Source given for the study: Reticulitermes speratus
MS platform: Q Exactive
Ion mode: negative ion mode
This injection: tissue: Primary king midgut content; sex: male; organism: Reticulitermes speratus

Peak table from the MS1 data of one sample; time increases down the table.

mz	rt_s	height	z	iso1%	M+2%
508.911	2650	1.6e4	-	-	-
465.820	2650	1.6e4	-	-	-
494.789	2650	1.5e4	-	-	-
462.805	2650	1.3e4	-	-	-
506.783	2650	1.3e4	-	-	-
518.236	2652	3.9e4	1	34	-
274.890	2652	3.7e4	-	-	-
305.861	2652	3.5e4	-	-	-
278.902	2652	3.3e4	-	-	-
332.849	2652	2.3e4	-	-	-
399.885	2652	1.9e4	-	-	-
450.867	2652	1.7e4	-	-	-
385.056	2652	1.7e4	-	-	-
434.892	2652	1.7e4	-	-	-
416.810	2652	1.6e4	-	-	-
508.777	2652	1.6e4	-	-	-
524.884	2652	1.5e4	-	-	-
624.784	2652	1.3e4	-	-	-
474.836	2652	1.3e4	-	-	-
500.784	2652	1.3e4	-	-	-
763.576	2662	1.4e4	-	-	-
488.808	2670	3.8e4	-	-	-
358.851	2670	3.3e4	-	-	-
307.937	2670	1.3e4	-	-	-
488.807	2683	3.8e4	-	-	-
325.862	2683	2.0e4	-	-	-
310.857	2683	1.8e4	-	-	-
366.867	2683	1.5e4	-	-	-
687.578	2683	1.3e4	-	-	-
358.851	2685	3.0e4	-	-	-
340.835	2685	2.9e4	-	-	-
404.847	2685	2.2e4	-	-	-
274.890	2685	2.2e4	-	-	-
504.781	2685	2.1e4	-	-	-
375.843	2685	2.0e4	-	-	-
424.817	2685	1.7e4	-	-	-
442.812	2685	1.5e4	-	-	-
324.881	2685	1.4e4	-	-	-
334.864	2685	1.4e4	-	-	-
459.804	2685	1.4e4	-	-	-
343.894	2685	1.3e4	-	-	-
254.905	2692	2.1e4	-	-	-
469.966	2697	1.4e4	-	-	-
336.858	2701	2.7e4	-	-	-
270.880	2703	2.4e4	-	-	-
490.812	2713	1.5e4	-	-	-
504.781	2718	3.3e4	-	-	-
375.843	2718	2.6e4	-	-	-
349.867	2718	2.6e4	-	-	-
404.847	2718	2.5e4	-	-	-
257.954	2718	1.4e4	-	-	-
520.776	2718	1.4e4	-	-	-
437.815	2718	1.4e4	-	-	-
358.851	2719	2.5e4	-	-	-
310.857	2719	1.9e4	-	-	-
496.157	2719	1.4e4	-	-	-
274.890	2721	2.8e4	-	-	-
556.795	2721	1.8e4	-	-	-
305.861	2721	1.4e4	-	-	-
431.996	2723	1.3e4	-	-	-
488.808	2732	3.1e4	-	-	-
482.788	2732	2.1e4	-	-	-
432.820	2732	1.5e4	-	-	-
404.847	2738	1.6e4	-	-	-
442.812	2738	1.3e4	-	-	-
274.890	2741	1.6e4	-	-	-
428.838	2743	2.4e4	-	-	-
344.877	2743	2.4e4	-	-	-
296.882	2747	4.0e4	-	-	-
338.858	2751	1.8e4	-	-	-
336.859	2753	3.6e4	-	-	-
335.862	2753	2.0e4	-	-	-
369.870	2754	1.7e4	-	-	-
510.799	2772	1.3e4	-	-	-
437.857	2773	1.4e4	-	-	-
336.858	2785	3.1e4	-	-	-
419.852	2803	1.3e4	-	-	-
281.924	2808	1.4e4	-	-	-
236.929	2812	2.1e4	-	-	-
360.975	2812	1.3e4	-	-	-
336.858	2821	3.4e4	-	-	-
297.898	2830	1.4e4	-	-	-
698.910	2851	1.6e4	-	-	-
399.885	2854	1.4e4	-	-	-
490.809	2854	1.3e4	-	-	-
274.890	2856	3.9e4	-	-	-
375.842	2856	3.3e4	-	-	-
388.874	2856	3.3e4	-	-	-
278.902	2856	3.2e4	-	-	-
385.833	2856	3.1e4	-	-	-
408.823	2856	3.1e4	-	-	-
305.860	2856	3.0e4	-	-	-
566.770	2856	2.8e4	-	-	-
496.788	2856	2.8e4	-	-	-
297.827	2856	2.6e4	-	-	-
459.804	2856	2.3e4	-	-	-
450.867	2856	2.2e4	-	-	-
424.817	2856	2.1e4	-	-	-
443.830	2856	2.1e4	-	-	-
453.820	2856	2.0e4	-	-	-
